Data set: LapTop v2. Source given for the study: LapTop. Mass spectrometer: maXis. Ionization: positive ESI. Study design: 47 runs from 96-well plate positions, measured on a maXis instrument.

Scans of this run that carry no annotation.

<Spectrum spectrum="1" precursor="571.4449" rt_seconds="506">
<m_z>105.0715 179.1448 198.9770 261.1445 261.7329 262.1465 313.1548 317.1531 317.1747 318.1727 318.2066 319.1870 421.2619 532.0640</m_z>
<abundance>10 10 11 100 11 31 10 10 18 11 10 16 10 10</abundance>
</Spectrum>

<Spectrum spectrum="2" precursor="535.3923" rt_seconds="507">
<m_z>123.0406 195.8755 197.9740 233.1047 249.1477 250.1121 277.1787 279.1579 283.2898 469.3731 489.3541 532.3622 533.3657 535.3944</m_z>
<abundance>8 8 9 7 8 9 8 8 7 8 10 20 18 100</abundance>
</Spectrum>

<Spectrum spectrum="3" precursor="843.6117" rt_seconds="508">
<m_z>226.9506 294.1904 330.2230 461.2921 587.3444 774.5695 836.3503 839.5521 839.6335 840.5620 840.6497 841.1075 841.5789 841.7305</m_z>
<abundance>25 18 19 18 19 26 19 41 25 35 37 20 100 34</abundance>
</Spectrum>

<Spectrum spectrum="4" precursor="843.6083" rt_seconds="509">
<m_z>205.9975 215.1533 226.9533 265.9608 362.9220 469.9085 529.3843 682.5269 835.3273 839.6189 840.6066 840.6576 841.4997 841.5820</m_z>
<abundance>32 28 32 42 30 49 31 29 29 39 36 36 36 100</abundance>
</Spectrum>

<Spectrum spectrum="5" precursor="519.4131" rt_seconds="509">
<m_z>90.0569 103.1368 109.0601 149.1394 151.1228 158.8513 233.1153 235.1307 236.1368 249.1460 261.1605 261.1894 263.1700 517.4037</m_z>
<abundance>14 11 11 12 11 10 22 100 27 12 13 13 11 18</abundance>
</Spectrum>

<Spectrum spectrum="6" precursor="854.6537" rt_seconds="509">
<m_z>158.9691 226.9525 303.1741 407.7641 569.3515 572.3632 597.4188 599.3876 599.4423 601.3970 689.5003 851.5553 851.6031 852.5674</m_z>
<abundance>83 64 54 56 86 54 68 89 77 53 64 76 100 55</abundance>
</Spectrum>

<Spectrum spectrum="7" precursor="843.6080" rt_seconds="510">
<m_z>148.0363 226.9472 265.9622 317.1822 331.1812 430.9165 519.3793 641.4823 777.5793 839.7989 840.5729 840.6447 841.5836 841.6854</m_z>
<abundance>20 32 22 19 22 21 21 23 34 20 22 28 100 27</abundance>
</Spectrum>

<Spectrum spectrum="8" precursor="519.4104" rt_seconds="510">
<m_z>145.1016 150.8539 191.0187 205.1248 226.9520 235.1315 236.1365 249.1491 261.1986 265.1605 477.3200 516.7722 517.3908 519.4089</m_z>
<abundance>11 9 15 13 10 100 21 14 9 9 9 12 29 19</abundance>
</Spectrum>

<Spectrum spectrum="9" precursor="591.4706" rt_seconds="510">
<m_z>119.0804 158.9665 175.0785 306.1485 307.1867 308.1922 317.1729 318.1653 336.1942 347.2145 570.0576 570.7250 589.4396 589.9031</m_z>
<abundance>14 14 13 16 100 44 14 19 14 13 14 15 62 13</abundance>
</Spectrum>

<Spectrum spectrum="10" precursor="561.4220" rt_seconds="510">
<m_z>206.0201 249.1155 259.1460 262.1124 275.1271 277.1461 320.1998 324.9787 409.2992 483.2835 491.3698 510.7322 559.3986 559.5096</m_z>
<abundance>53 72 46 53 92 100 55 46 54 51 52 47 86 68</abundance>
</Spectrum>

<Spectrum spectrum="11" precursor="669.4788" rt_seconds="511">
<m_z>218.0800 226.9503 265.9599 311.2937 391.2406 415.3183 417.2259 469.9254 599.9531 665.4858 666.4863 667.4493 667.4999 669.4691</m_z>
<abundance>5 24 6 6 8 6 25 8 6 6 15 14 15 100</abundance>
</Spectrum>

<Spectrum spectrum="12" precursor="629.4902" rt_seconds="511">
<m_z>172.0708 219.0545 233.0782 297.9164 343.1823 344.1812 345.2019 347.2099 348.2231 375.2318 377.2444 411.3640 412.3686 627.4658</m_z>
<abundance>12 14 18 13 20 13 100 29 13 24 12 13 15 37</abundance>
</Spectrum>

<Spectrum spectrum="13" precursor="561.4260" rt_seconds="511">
<m_z>137.1319 219.0943 226.9531 240.1587 263.1663 277.1339 287.9208 303.1907 347.2479 351.2019 442.3183 471.3405 559.3852 559.4366</m_z>
<abundance>65 62 100 59 60 68 70 93 63 70 57 60 74 79</abundance>
</Spectrum>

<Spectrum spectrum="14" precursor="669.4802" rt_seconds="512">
<m_z>226.9532 265.9608 361.2365 362.9278 385.1912 385.2283 391.2495 392.2558 401.2332 413.2680 417.2315 666.4810 667.4532 667.4834</m_z>
<abundance>46 46 73 79 86 46 57 55 61 81 51 100 77 95</abundance>
</Spectrum>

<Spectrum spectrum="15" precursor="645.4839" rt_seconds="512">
<m_z>158.9640 170.0033 233.0712 319.1892 333.1645 359.1767 360.2209 361.1972 361.2346 389.2399 391.2390 561.4084 627.4624 643.4548</m_z>
<abundance>26 24 34 42 26 38 26 55 38 43 100 30 34 40</abundance>
</Spectrum>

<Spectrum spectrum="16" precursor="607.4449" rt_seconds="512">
<m_z>129.9896 153.0847 158.9640 203.0623 265.9628 283.2530 313.2773 321.2057 327.1872 562.2173 567.2834 587.3894 604.4573 605.4368</m_z>
<abundance>72 37 47 34 56 39 39 40 46 39 39 33 46 100</abundance>
</Spectrum>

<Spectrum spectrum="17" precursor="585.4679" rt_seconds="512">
<m_z>261.1443 275.1620 301.1405 317.1689 317.2106 319.1926 327.1933 329.2102 329.2609 330.2090 411.3560 412.3675 583.4437 585.4625</m_z>
<abundance>19 13 22 13 12 23 17 100 13 27 27 17 20 43</abundance>
</Spectrum>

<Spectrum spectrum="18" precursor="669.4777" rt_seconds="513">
<m_z>158.9691 226.9511 283.2586 361.2431 385.1997 401.2388 402.2314 415.2372 417.2314 666.4576 667.4445 667.4534 667.4893 667.7561</m_z>
<abundance>45 100 41 61 52 66 36 39 42 44 51 53 70 50</abundance>
</Spectrum>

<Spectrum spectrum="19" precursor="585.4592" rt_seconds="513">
<m_z>143.8396 151.0738 300.1586 303.1531 305.1810 317.1705 327.1910 329.2084 330.2080 330.2446 347.2085 411.3583 412.3634 559.7117</m_z>
<abundance>12 13 21 16 18 13 20 100 30 21 18 25 21 13</abundance>
</Spectrum>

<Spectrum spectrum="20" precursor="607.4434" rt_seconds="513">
<m_z>129.9902 158.9628 158.9966 177.1264 197.9768 224.9762 265.9595 317.1646 348.2202 349.2332 433.3478 529.3703 604.3940 605.4515</m_z>
<abundance>55 34 30 30 45 30 37 33 54 31 55 31 42 100</abundance>
</Spectrum>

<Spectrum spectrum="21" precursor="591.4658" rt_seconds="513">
<m_z>185.9896 193.1132 289.1369 293.1476 301.1828 307.1885 308.1911 308.2298 309.1918 313.2034 333.2014 569.7111 588.4888 589.4408</m_z>
<abundance>11 11 16 10 10 100 22 10 15 10 17 12 11 36</abundance>
</Spectrum>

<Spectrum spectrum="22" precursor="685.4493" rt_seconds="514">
<m_z>235.0936 271.1313 345.2153 347.9336 360.6937 385.2257 401.2305 402.2297 403.2449 404.2450 429.2589 431.2778 619.4329 683.4927</m_z>
<abundance>8 7 9 7 6 9 100 38 41 20 13 15 7 30</abundance>
</Spectrum>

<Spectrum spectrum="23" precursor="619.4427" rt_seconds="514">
<m_z>209.0804 210.0759 210.1167 255.2201 305.2097 330.7831 334.1662 369.0504 585.4147 593.5987 615.4590 616.4160 617.4452 619.4355</m_z>
<abundance>13 8 8 10 9 8 9 9 10 9 8 10 33 100</abundance>
</Spectrum>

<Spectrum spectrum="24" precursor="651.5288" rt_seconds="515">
<m_z>158.9665 213.1625 226.9558 239.1267 272.2502 377.2495 383.2195 399.2158 561.4140 608.4778 629.0654 632.4066 648.4746 649.4850</m_z>
<abundance>33 33 78 69 38 37 40 55 35 32 34 34 36 100</abundance>
</Spectrum>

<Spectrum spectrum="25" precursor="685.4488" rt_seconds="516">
<m_z>317.1774 361.2418 375.2395 377.2242 383.2048 401.2293 402.2339 403.2446 404.2514 411.3578 429.2611 430.2662 619.4544 683.4828</m_z>
<abundance>7 7 7 7 10 100 39 31 7 6 27 10 8 33</abundance>
</Spectrum>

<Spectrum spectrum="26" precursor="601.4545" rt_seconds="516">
<m_z>129.9849 158.9648 315.1520 317.1721 318.1697 319.1886 320.1920 345.2051 347.2204 348.2220 411.3597 457.3073 485.3450 599.4451</m_z>
<abundance>10 11 16 100 41 17 13 14 22 11 10 10 9 20</abundance>
</Spectrum>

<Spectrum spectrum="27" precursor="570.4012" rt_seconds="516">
<m_z>158.9591 169.0556 226.9494 259.1269 265.9525 275.1657 289.1788 299.1673 315.1860 319.1882 417.3458 540.9448 544.8787 566.2089</m_z>
<abundance>39 38 100 34 37 35 45 34 42 53 39 36 37 44</abundance>
</Spectrum>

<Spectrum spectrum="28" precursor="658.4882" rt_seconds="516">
<m_z>173.1498 214.1590 250.1642 317.1703 375.2116 387.2717 401.2303 402.2343 403.2423 593.4534 654.9425 655.4542 655.9410 656.4559</m_z>
<abundance>10 7 5 7 6 5 100 33 8 7 8 19 6 6</abundance>
</Spectrum>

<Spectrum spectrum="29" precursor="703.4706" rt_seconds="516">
<m_z>158.9675 226.9497 261.1475 362.9219 415.2052 417.2241 418.2201 418.2469 551.3181 669.4634 669.9664 670.4663 670.9631 701.4946</m_z>
<abundance>13 38 12 33 12 18 13 17 11 100 66 36 18 76</abundance>
</Spectrum>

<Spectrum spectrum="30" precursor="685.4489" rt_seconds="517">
<m_z>179.1064 335.8518 343.2380 401.2313 402.2307 403.2461 403.6864 404.2503 427.2501 429.2581 430.2772 431.2726 682.7762 683.4851</m_z>
<abundance>16 16 32 100 40 87 19 24 21 56 17 24 22 59</abundance>
</Spectrum>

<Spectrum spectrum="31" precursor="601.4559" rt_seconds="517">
<m_z>131.0917 147.1160 158.9602 226.9527 265.1283 315.1855 317.1718 318.1778 319.1879 345.2032 347.2237 599.4278</m_z>
<abundance>4 6 4 5 4 6 100 15 16 6 8 9</abundance>
</Spectrum>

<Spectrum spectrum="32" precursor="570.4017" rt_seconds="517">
<m_z>129.9897 135.0002 158.9646 226.9529 287.1252 289.1742 292.2189 301.1795 317.1329 362.9208 473.3678 500.3817 503.4200 504.9605</m_z>
<abundance>36 34 30 100 26 44 33 53 28 44 27 37 27 28</abundance>
</Spectrum>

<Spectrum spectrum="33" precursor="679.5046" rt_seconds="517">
<m_z>193.1216 213.1628 267.1212 268.1277 338.1078 339.2496 392.2692 401.2313 402.2386 495.2635 675.5184 676.4824 676.7973 677.4903</m_z>
<abundance>14 15 50 21 13 16 13 100 16 15 18 14 19 29</abundance>
</Spectrum>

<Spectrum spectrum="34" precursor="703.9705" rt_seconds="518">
<m_z>158.9604 226.9519 362.9258 417.2245 430.9159 607.3887 669.4623 669.9700 670.4660 670.9614 699.9843 700.4523 700.4857 701.4948</m_z>
<abundance>16 53 17 24 20 17 100 60 29 19 16 13 18 96</abundance>
</Spectrum>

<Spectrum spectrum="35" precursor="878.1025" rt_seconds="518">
<m_z>217.1036 226.9489 265.9641 362.9297 401.9338 815.5787 843.5875 844.0881 844.5885 845.1068 873.6452 874.6031 875.1088 875.6215</m_z>
<abundance>21 22 18 16 14 14 100 42 27 16 29 17 21 39</abundance>
</Spectrum>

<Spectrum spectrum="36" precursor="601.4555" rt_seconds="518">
<m_z>226.9565 315.1562 317.1729 318.1761 319.1874 345.2014 599.4242</m_z>
<abundance>6 4 100 21 17 10 12</abundance>
</Spectrum>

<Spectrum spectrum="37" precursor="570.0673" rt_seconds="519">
<m_z>129.9865 158.9633 226.9504 265.9595 289.1709 290.3082 301.1796 303.1741 317.1706 335.1852 463.4132 488.3289 499.4124 566.8908</m_z>
<abundance>58 59 100 47 55 49 51 34 51 38 38 40 35 37</abundance>
</Spectrum>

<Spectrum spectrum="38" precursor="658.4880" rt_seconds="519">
<m_z>375.2139 378.2300 401.2303 402.2349 429.3041 439.2028 495.2593 551.3228 594.4407 607.4002 632.2823 654.4465 655.4582 656.4487</m_z>
<abundance>10 7 100 33 6 6 6 7 6 11 5 7 10 19</abundance>
</Spectrum>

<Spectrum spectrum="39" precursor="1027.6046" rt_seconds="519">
<m_z>129.9908 158.9641 226.9534 265.9574 363.2154 365.1362 366.1371 367.1489 430.9184 685.4375 685.4831 686.4579 687.4167 765.5396</m_z>
<abundance>9 9 15 11 8 100 32 9 12 10 7 7 7 7</abundance>
</Spectrum>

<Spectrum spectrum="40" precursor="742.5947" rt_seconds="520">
<m_z>226.9490 262.2528 263.2580 265.9615 280.2635 345.2052 485.2896 487.2942 544.5035 563.5435 564.5305 739.5146 739.5623 740.5273</m_z>
<abundance>19 100 29 11 14 12 36 12 17 12 11 14 11 13</abundance>
</Spectrum>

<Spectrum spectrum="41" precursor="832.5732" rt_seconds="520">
<m_z>173.0814 173.1526 265.9587 483.3145 487.3199 572.3156 573.3348 764.5613 765.5677 766.5607 766.5923 828.5909 829.6017 830.5985</m_z>
<abundance>14 17 12 12 18 14 13 100 54 14 17 13 16 13</abundance>
</Spectrum>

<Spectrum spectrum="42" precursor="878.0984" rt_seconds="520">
<m_z>265.9655 430.9184 469.9254 843.5892 844.0910 844.1516 844.5880 845.6299 873.5942 874.6021 874.6688 875.5715 875.6356 876.5910</m_z>
<abundance>13 20 14 100 83 24 47 15 13 28 15 18 27 16</abundance>
</Spectrum>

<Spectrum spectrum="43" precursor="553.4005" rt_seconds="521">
<m_z>158.9615 199.1425 263.1969 298.3457 313.1814 314.1837 315.1821 550.6365 551.4736</m_z>
<abundance>4 4 6 4 100 15 10 5 8</abundance>
</Spectrum>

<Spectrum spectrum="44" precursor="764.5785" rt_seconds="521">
<m_z>219.0569 226.9498 237.0072 259.1652 325.0361 436.3307 485.3002 486.2919 511.3075 731.5043 761.5035 761.5440 762.5411 763.0354</m_z>
<abundance>70 53 32 32 33 32 100 84 45 39 36 35 73 54</abundance>
</Spectrum>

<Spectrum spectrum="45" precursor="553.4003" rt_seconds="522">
<m_z>107.9642 125.0939 136.0743 195.0997 216.9186 217.0797 264.1973 301.1931 311.0883 313.1794 314.1853 315.1833 550.6292 551.3848</m_z>
<abundance>8 8 8 8 8 8 10 8 7 100 25 11 14 7</abundance>
</Spectrum>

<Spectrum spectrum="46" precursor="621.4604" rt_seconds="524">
<m_z>109.0682 158.9714 161.1376 211.0979 335.2029 341.1663 361.2325 383.3517 433.3396 434.3456 573.4142 589.4102 594.3449 619.4557</m_z>
<abundance>16 19 19 36 20 23 25 16 26 26 17 18 16 100</abundance>
</Spectrum>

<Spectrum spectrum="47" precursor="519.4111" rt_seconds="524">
<m_z>131.0834 159.1169 162.9475 178.1281 263.1231 263.1625 264.1654 320.2992 329.2224 367.1960 474.4234 503.6514 517.3951 519.4077</m_z>
<abundance>6 5 5 5 5 100 20 5 5 7 5 5 8 13</abundance>
</Spectrum>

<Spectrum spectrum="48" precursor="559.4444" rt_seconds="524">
<m_z>173.1550 212.2344 226.9429 232.2703 245.1053 261.1461 262.1444 275.1609 276.1678 290.1892 301.1767 303.1924 305.1714 316.1558</m_z>
<abundance>10 7 7 8 7 12 8 100 18 7 10 13 13 8</abundance>
</Spectrum>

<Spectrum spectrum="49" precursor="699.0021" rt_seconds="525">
<m_z>183.1258 226.9509 305.1470 317.1820 401.2196 403.2505 417.2210 430.9174 445.2671 633.4256 696.6351 697.0033 697.3734 697.4805</m_z>
<abundance>17 32 20 22 23 20 54 46 18 20 32 20 24 100</abundance>
</Spectrum>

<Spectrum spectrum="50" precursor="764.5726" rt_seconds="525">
<m_z>184.9224 226.9539 343.2459 485.2826 486.2879 545.6815 554.4543 706.1843 743.2162 743.5795 752.4557 761.5414 762.5504 764.5637</m_z>
<abundance>4 7 4 10 5 4 4 4 4 4 4 7 4 100</abundance>
</Spectrum>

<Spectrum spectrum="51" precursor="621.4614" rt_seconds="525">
<m_z>193.1629 195.1108 211.0941 313.2491 342.1675 363.2333 392.1508 411.3617 433.3479 434.3468 464.8780 618.4290 618.9368 619.4534</m_z>
<abundance>23 23 75 26 28 31 26 24 29 30 23 30 40 100</abundance>
</Spectrum>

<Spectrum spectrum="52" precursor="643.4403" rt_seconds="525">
<m_z>164.9267 233.0773 234.0832 303.9118 333.1678 359.2172 361.2367 362.2484 363.2119 385.2345 386.2452 514.1896 641.4722 643.4326</m_z>
<abundance>13 100 12 9 21 10 36 14 9 55 13 9 24 65</abundance>
</Spectrum>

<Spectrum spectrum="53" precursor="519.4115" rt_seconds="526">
<m_z>95.1040 125.0628 133.1029 142.9418 144.0996 160.1194 181.0891 216.1022 253.0645 263.1615 263.2113 264.1657 459.3336 503.3572</m_z>
<abundance>7 10 9 8 9 7 8 8 8 100 7 20 7 7</abundance>
</Spectrum>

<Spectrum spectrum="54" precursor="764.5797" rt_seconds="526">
<m_z>109.1015 158.9788 245.1490 306.9737 329.2046 402.3368 477.2847 482.3246 483.2668 485.2835 566.0005 761.5378 761.5881 762.5878</m_z>
<abundance>56 56 65 55 57 55 79 55 95 78 61 85 100 90</abundance>
</Spectrum>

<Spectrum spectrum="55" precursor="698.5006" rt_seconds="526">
<m_z>124.0906 176.0270 226.9511 291.1896 351.3025 415.2130 417.2253 430.9213 443.2472 444.2609 631.5020 695.8072 695.9391 696.6544</m_z>
<abundance>34 35 100 35 37 40 68 67 39 35 47 35 35 67</abundance>
</Spectrum>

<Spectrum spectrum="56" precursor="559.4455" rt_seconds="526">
<m_z>115.0527 158.9644 195.0997 212.1447 241.7329 275.1611 276.1621 277.1778 279.1512 279.2177 292.8684 387.2633 497.4053 541.7264</m_z>
<abundance>9 10 15 9 9 100 20 10 9 9 10 9 8 9</abundance>
</Spectrum>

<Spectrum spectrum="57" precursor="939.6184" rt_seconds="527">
<m_z>97.0280 347.0924 361.2446 365.1080 405.1374 417.2699 497.3035 521.3094 659.3673 660.3593 683.3616 684.3645 777.5535 935.6187</m_z>
<abundance>38 64 32 44 87 27 51 43 100 29 98 53 33 36</abundance>
</Spectrum>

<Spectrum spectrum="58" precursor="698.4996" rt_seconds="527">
<m_z>158.9605 226.9548 266.9803 401.2300 417.2217 430.9156 524.3404 643.4268 683.4362 691.0789 695.5129 695.5208 696.4877 696.5243</m_z>
<abundance>29 100 20 21 42 41 21 19 22 19 32 49 22 19</abundance>
</Spectrum>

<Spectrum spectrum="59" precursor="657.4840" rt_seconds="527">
<m_z>158.9635 184.8956 345.2063 375.2068 375.2563 377.2371 391.2419 401.2304 402.2312 403.2398 405.2459 596.8887 655.4781 655.5461</m_z>
<abundance>7 5 5 6 7 6 5 100 24 14 4 8 6 8</abundance>
</Spectrum>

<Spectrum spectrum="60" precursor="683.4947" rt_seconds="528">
<m_z>262.1543 267.1222 293.2428 317.1751 397.1918 401.2277 402.2289 403.2393 427.2436 431.3499 444.3531 545.8397 601.4375 680.5178</m_z>
<abundance>7 10 7 8 7 100 29 15 9 7 9 8 7 8</abundance>
</Spectrum>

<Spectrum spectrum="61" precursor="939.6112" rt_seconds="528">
<m_z>158.9619 226.9532 339.2896 347.0884 362.9245 430.9118 471.2799 493.1213 521.3074 659.3693 683.3604 936.6298 937.6632 939.6088</m_z>
<abundance>15 24 12 21 11 18 13 12 17 21 21 15 13 100</abundance>
</Spectrum>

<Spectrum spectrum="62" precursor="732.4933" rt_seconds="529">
<m_z>226.9531 265.1313 362.9346 449.2924 473.2880 698.4880 698.8372 698.9895 699.4882 699.9900 700.4868 729.5242 730.5268 730.5955</m_z>
<abundance>32 12 12 10 10 100 11 59 48 30 12 33 30 10</abundance>
</Spectrum>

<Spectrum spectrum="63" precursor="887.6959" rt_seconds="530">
<m_z>157.1040 226.9493 387.2163 487.2854 602.3325 603.3480 627.3861 629.3370 630.4197 631.4172 844.6161 883.6123 884.6758 885.6412</m_z>
<abundance>40 64 41 50 46 52 41 40 45 100 45 42 68 98</abundance>
</Spectrum>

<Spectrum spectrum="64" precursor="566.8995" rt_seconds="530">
<m_z>107.0857 124.9294 139.0738 158.9646 226.9515 227.9537 279.1612 284.1640 354.2644 400.3925 410.0680 497.3298 563.4188 565.0594</m_z>
<abundance>32 33 32 100 78 27 25 38 30 26 28 28 59 36</abundance>
</Spectrum>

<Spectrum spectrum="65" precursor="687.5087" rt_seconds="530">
<m_z>173.1525 226.9548 243.1758 401.2350 403.2454 405.2613 429.2592 431.2704 601.4863 683.5063 684.4766 685.4359 685.4938 687.5143</m_z>
<abundance>19 20 15 43 19 16 28 18 15 17 41 100 68 51</abundance>
</Spectrum>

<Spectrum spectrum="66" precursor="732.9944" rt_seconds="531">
<m_z>226.9474 235.1249 265.9590 430.9139 657.7857 698.4791 698.9898 699.2113 699.4893 701.5258 729.5258 730.5222 731.0023 732.9944</m_z>
<abundance>23 11 15 13 9 86 100 11 52 10 41 20 11 14</abundance>
</Spectrum>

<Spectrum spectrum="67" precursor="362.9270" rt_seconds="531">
<m_z>97.0807 139.0879 158.8085 158.9657 168.1801 223.2107 226.9484 259.1779 294.0981 305.2513 343.1981 355.6617 360.3047 361.2297</m_z>
<abundance>39 29 41 53 31 34 100 31 32 40 32 39 41 30</abundance>
</Spectrum>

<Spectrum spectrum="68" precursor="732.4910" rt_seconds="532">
<m_z>226.9504 268.1513 417.2228 430.9062 445.2496 453.2904 475.3010 687.4398 698.4862 698.9857 699.4846 699.9961 729.5303 730.5198</m_z>
<abundance>36 15 16 21 22 17 17 16 100 86 65 28 30 46</abundance>
</Spectrum>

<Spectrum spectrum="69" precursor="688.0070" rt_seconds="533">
<m_z>117.0903 173.1526 226.9484 265.9611 329.2336 403.2442 429.2586 545.3581 685.4304 685.5021 685.5510 686.4395 686.4883 686.5029</m_z>
<abundance>17 26 22 19 18 36 25 22 100 59 35 61 27 43</abundance>
</Spectrum>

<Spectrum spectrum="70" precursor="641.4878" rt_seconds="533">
<m_z>121.0110 233.0789 311.2970 329.8728 333.1620 359.2166 360.2224 361.2347 385.2362 386.2375 387.2471 389.2394 393.3138 639.4991</m_z>
<abundance>15 32 11 10 12 20 13 15 100 26 12 11 10 20</abundance>
</Spectrum>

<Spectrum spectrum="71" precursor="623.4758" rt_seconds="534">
<m_z>109.1038 117.0688 145.1023 203.1986 211.0945 218.9209 226.9529 255.1602 265.9677 342.2231 368.2224 395.3677 396.3723 452.3245</m_z>
<abundance>12 12 14 12 100 12 20 12 13 20 12 40 16 13</abundance>
</Spectrum>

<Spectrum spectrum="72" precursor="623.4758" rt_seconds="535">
<m_z>113.1240 159.1170 199.1457 211.0938 212.0992 311.2929 341.2065 345.2016 387.2594 395.3639 396.3676 621.1453 621.4810 621.5330</m_z>
<abundance>9 35 10 100 24 12 9 9 11 27 10 10 11 9</abundance>
</Spectrum>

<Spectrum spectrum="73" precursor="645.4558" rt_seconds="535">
<m_z>129.9872 233.0768 234.0811 264.0833 312.2925 331.1564 361.2285 362.2004 387.2413 389.2298 390.2314 623.7352 643.4786 645.4488</m_z>
<abundance>8 49 10 7 7 11 10 7 8 18 7 7 19 100</abundance>
</Spectrum>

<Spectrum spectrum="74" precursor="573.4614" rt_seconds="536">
<m_z>109.0974 129.9896 261.1447 262.1481 262.1832 263.1570 291.1692 411.3650 570.0663 570.3864 570.4280 571.0660 571.3971 571.7348</m_z>
<abundance>10 12 100 10 11 15 10 33 14 31 12 27 12 25</abundance>
</Spectrum>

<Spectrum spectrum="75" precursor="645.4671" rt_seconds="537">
<m_z>129.9931 233.0767 319.1793 333.1625 359.2208 361.2329 362.2345 363.2040 387.2430 389.2237 452.3535 505.7246 643.4592 645.4722</m_z>
<abundance>10 43 11 10 13 23 16 9 26 25 11 9 26 100</abundance>
</Spectrum>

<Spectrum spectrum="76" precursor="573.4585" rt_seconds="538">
<m_z>119.0826 133.0984 197.9759 253.0551 261.1454 262.1529 410.9425 411.3583 412.3645 570.3820 570.7281 571.0707 571.4015 573.4501</m_z>
<abundance>11 11 11 11 100 23 10 17 34 15 24 12 10 36</abundance>
</Spectrum>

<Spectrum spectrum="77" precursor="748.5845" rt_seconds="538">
<m_z>205.1022 226.9538 251.0899 265.1120 382.9902 463.2312 467.2646 469.2491 639.4932 709.3660 720.0026 745.5319 746.5509 747.0256</m_z>
<abundance>33 38 47 31 31 31 32 34 45 45 32 63 100 46</abundance>
</Spectrum>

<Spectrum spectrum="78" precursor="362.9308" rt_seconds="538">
<m_z>90.9745 158.9647 170.9641 174.0539 184.8956 189.0641 226.9505 227.9539 305.1300 319.1937 328.1989 347.1776 360.2560 361.2362</m_z>
<abundance>21 100 20 20 24 22 60 26 22 23 21 29 21 62</abundance>
</Spectrum>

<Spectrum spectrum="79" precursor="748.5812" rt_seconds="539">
<m_z>129.9867 263.2629 307.2106 353.1946 467.2734 468.2842 469.3001 655.4214 713.4854 745.5261 745.5675 746.0691 746.5458 748.5744</m_z>
<abundance>52 28 26 26 37 40 33 26 37 51 28 39 32 100</abundance>
</Spectrum>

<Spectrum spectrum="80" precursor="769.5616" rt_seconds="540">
<m_z>129.9926 158.9637 226.9532 265.9622 362.9281 430.9133 432.9372 485.2828 498.8928 765.5450 767.0387 767.5308 767.6079 769.5567</m_z>
<abundance>32 34 90 23 30 61 21 33 27 22 28 89 53 100</abundance>
</Spectrum>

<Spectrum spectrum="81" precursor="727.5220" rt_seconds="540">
<m_z>158.9655 226.9498 262.2455 401.2462 469.2939 473.3270 685.4383 705.4739 705.8134 706.1482 716.0742 723.5668 724.5342 725.5240</m_z>
<abundance>47 76 41 40 44 41 100 59 91 54 42 51 48 91</abundance>
</Spectrum>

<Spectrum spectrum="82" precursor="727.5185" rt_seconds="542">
<m_z>158.9649 226.9537 365.1300 443.2306 445.2666 685.4269 686.4327 705.8156 706.1490 706.4813 706.8047 709.4651 723.5103 724.5897</m_z>
<abundance>61 76 57 70 73 91 88 91 100 68 85 52 56 70</abundance>
</Spectrum>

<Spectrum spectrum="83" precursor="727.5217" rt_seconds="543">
<m_z>226.9583 445.2585 472.3127 473.3613 659.5011 685.4318 705.4896 705.8175 706.1601 706.4849 724.5253 725.1523 725.4905 725.5286</m_z>
<abundance>57 43 46 43 45 74 58 45 74 61 83 49 82 100</abundance>
</Spectrum>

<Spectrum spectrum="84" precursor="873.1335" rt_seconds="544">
<m_z>123.0385 226.9513 265.9595 362.9228 430.9118 498.8947 605.8940 810.6106 869.6462 870.5408 870.6547 871.4883 871.5354 871.6162</m_z>
<abundance>36 100 49 28 56 53 37 32 39 27 63 39 33 99</abundance>
</Spectrum>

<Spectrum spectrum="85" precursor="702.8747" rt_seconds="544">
<m_z>158.9657 226.9501 261.0802 349.2224 417.2278 417.2853 419.2349 429.2959 445.2642 445.3012 699.2164 699.4907 699.5251 700.4912</m_z>
<abundance>28 100 13 13 56 15 18 18 19 17 14 28 21 16</abundance>
</Spectrum>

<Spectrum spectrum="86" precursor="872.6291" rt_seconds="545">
<m_z>226.9495 265.9626 362.9286 430.9175 498.9121 537.9261 647.4329 810.6022 824.2196 843.6065 868.6376 869.6507 870.5829 870.6584</m_z>
<abundance>100 31 65 71 31 32 28 25 37 28 41 81 37 88</abundance>
</Spectrum>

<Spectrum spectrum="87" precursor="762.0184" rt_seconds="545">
<m_z>129.9874 226.9539 295.1257 420.8865 430.9041 488.8649 503.2949 583.8813 727.5058 728.0051 728.5159 758.5315 758.5770 759.5754</m_z>
<abundance>23 26 14 12 12 12 13 14 100 52 25 14 27 27</abundance>
</Spectrum>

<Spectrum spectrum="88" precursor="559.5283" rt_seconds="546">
<m_z>57.9479 91.0372 122.0655 129.9852 158.9667 184.9011 217.1192 218.9268 252.9604 325.1368 333.2367 333.6506 355.4223 539.3876</m_z>
<abundance>78 71 70 71 78 86 100 70 71 73 68 91 73 97</abundance>
</Spectrum>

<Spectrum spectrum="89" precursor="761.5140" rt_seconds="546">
<m_z>145.0969 216.9276 226.9497 236.9891 265.9593 727.5067 728.0068 728.5028 729.0066 740.5004 757.5730 758.5598 759.5768 759.8392</m_z>
<abundance>11 14 18 12 12 100 79 54 19 12 11 13 28 11</abundance>
</Spectrum>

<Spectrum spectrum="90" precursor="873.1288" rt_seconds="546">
<m_z>158.9667 226.9527 265.9655 362.9316 430.9138 469.9162 537.9045 606.9149 805.5574 843.5807 869.6109 869.6355 870.6368 870.6562</m_z>
<abundance>27 100 32 50 40 27 30 25 33 24 33 45 63 36</abundance>
</Spectrum>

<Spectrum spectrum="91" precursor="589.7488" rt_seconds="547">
<m_z>175.1156 226.9584 230.9299 252.8739 282.9672 331.2174 405.2626 412.9450 424.9768 457.1548 570.4052 575.0692 587.4556 587.5424</m_z>
<abundance>50 100 51 52 51 48 57 55 48 62 54 76 99 79</abundance>
</Spectrum>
